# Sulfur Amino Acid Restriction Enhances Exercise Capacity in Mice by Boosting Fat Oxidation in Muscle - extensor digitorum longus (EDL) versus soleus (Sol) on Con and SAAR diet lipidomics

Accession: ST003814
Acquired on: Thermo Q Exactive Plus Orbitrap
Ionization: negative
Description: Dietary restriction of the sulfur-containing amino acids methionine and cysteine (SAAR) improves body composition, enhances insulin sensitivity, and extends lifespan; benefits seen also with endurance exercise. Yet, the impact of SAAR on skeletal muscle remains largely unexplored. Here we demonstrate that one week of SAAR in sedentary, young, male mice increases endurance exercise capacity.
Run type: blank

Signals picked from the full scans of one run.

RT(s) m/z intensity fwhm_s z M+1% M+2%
727 442.110 4.0e4 8 - - -
727 609.546 3.6e4 24 - - -
727 215.129 3.0e4 46 - - -
727 445.243 2.8e4 7 - - -
727 663.969 2.7e4 41 - - -
727 493.462 2.6e4 10 - - -
727 343.139 1.3e4 6 - - -
729 221.852 4.3e4 16 - - -
729 815.604 2.7e4 30 - - -
729 345.155 2.4e4 160 - - -
729 237.113 2.0e4 13 - - -
729 566.894 1.9e4 26 - - -
730 396.146 2.2e4 26 - - -
730 665.966 2.2e4 38 - - -
730 201.904 2.1e4 26 - - -
730 339.928 1.9e4 36 - - -
730 461.239 1.9e4 40 - - -
730 359.171 1.8e4 76 - - -
731 333.280 3.3e4 10 - - -
731 501.205 2.6e4 63 - - -
731 341.206 1.8e4 19 - - -
731 261.893 1.7e4 11 - - -
733 553.281 3.7e4 29 - - -
733 413.155 3.3e4 63 - - -
733 255.365 3.1e4 10 - - -
733 675.989 2.6e4 133 - - -
733 740.589 2.3e4 34 - - -
733 299.113 2.3e4 69 - - -
733 331.140 2.3e4 162 - - -
733 362.982 1.6e4 6 - - -
733 383.168 1.6e4 10 - - -
733 375.167 1.4e4 6 - - -
734 621.372 5.6e4 9 1 46 -
734 225.150 2.1e4 129 - - -
734 323.189 2.1e4 131 - - -
734 248.080 1.8e4 24 - - -
734 509.494 1.6e4 10 - - -
734 503.229 1.5e4 11 - - -
736 681.616 3.4e4 10 - - -
736 681.393 2.8e4 7 - - -
736 253.108 1.7e4 16 - - -
736 255.691 1.7e4 43 - - -
736 327.190 1.6e4 24 - - -
736 761.391 1.4e4 11 - - -
737 319.771 1.9e4 9 - - -
737 304.935 1.7e4 9 - - -
739 240.871 4.1e4 170 - - -
739 655.576 4.0e4 13 - - -
739 490.302 2.9e4 61 - - -
739 758.947 2.7e4 14 - - -
739 347.171 2.1e4 10 - - -
740 911.818 3.8e4 9 - - -
740 921.734 2.8e4 6 - - -
740 662.354 2.1e4 9 - - -
741 939.850 3.9e4 11 1 78 -
741 981.770 3.8e4 11 1 70 -
741 953.738 2.9e4 6 - - -
741 995.785 2.9e4 10 1 58 -
741 773.514 2.3e4 7 - - -
741 763.265 2.2e4 24 - - -
741 749.560 2.2e4 16 - - -
741 719.183 2.0e4 6 - - -
741 255.951 1.3e4 13 - - -
743 967.755 4.2e4 11 1 71 -
743 255.362 3.3e4 130 - - -
743 384.943 2.4e4 93 - - -
743 665.355 1.9e4 29 - - -
743 684.599 1.9e4 26 - - -
743 290.029 1.7e4 11 - - -
743 816.420 1.6e4 7 - - -
743 256.913 1.6e4 36 - - -
744 760.282 2.6e4 59 - - -
744 316.880 2.6e4 137 - - -
744 646.954 2.4e4 89 - - -
744 863.598 2.4e4 59 - - -
744 656.578 2.1e4 10 - - -
744 704.963 1.6e4 6 - - -
744 343.140 1.5e4 10 - - -
744 650.949 1.5e4 10 - - -
746 570.474 3.5e4 9 - - -
746 668.320 3.2e4 7 - - -
746 670.317 2.8e4 9 - - -
746 277.181 2.4e4 67 - - -
746 495.442 2.3e4 19 - - -
746 219.855 2.1e4 10 - - -
746 202.903 2.1e4 127 - - -
746 587.266 2.0e4 32 - - -
746 512.289 2.0e4 59 - - -
746 217.108 2.0e4 33 - - -
746 387.203 1.9e4 20 - - -
746 242.961 1.9e4 17 - - -
746 355.177 1.8e4 17 - - -
746 639.568 1.8e4 6 - - -
746 384.931 1.7e4 33 - - -
746 257.687 1.6e4 40 - - -
746 522.886 1.5e4 13 - - -
746 582.369 1.5e4 9 - - -
747 691.963 3.6e4 247 - - -
747 543.455 2.7e4 7 - - -
747 412.161 2.4e4 70 - - -
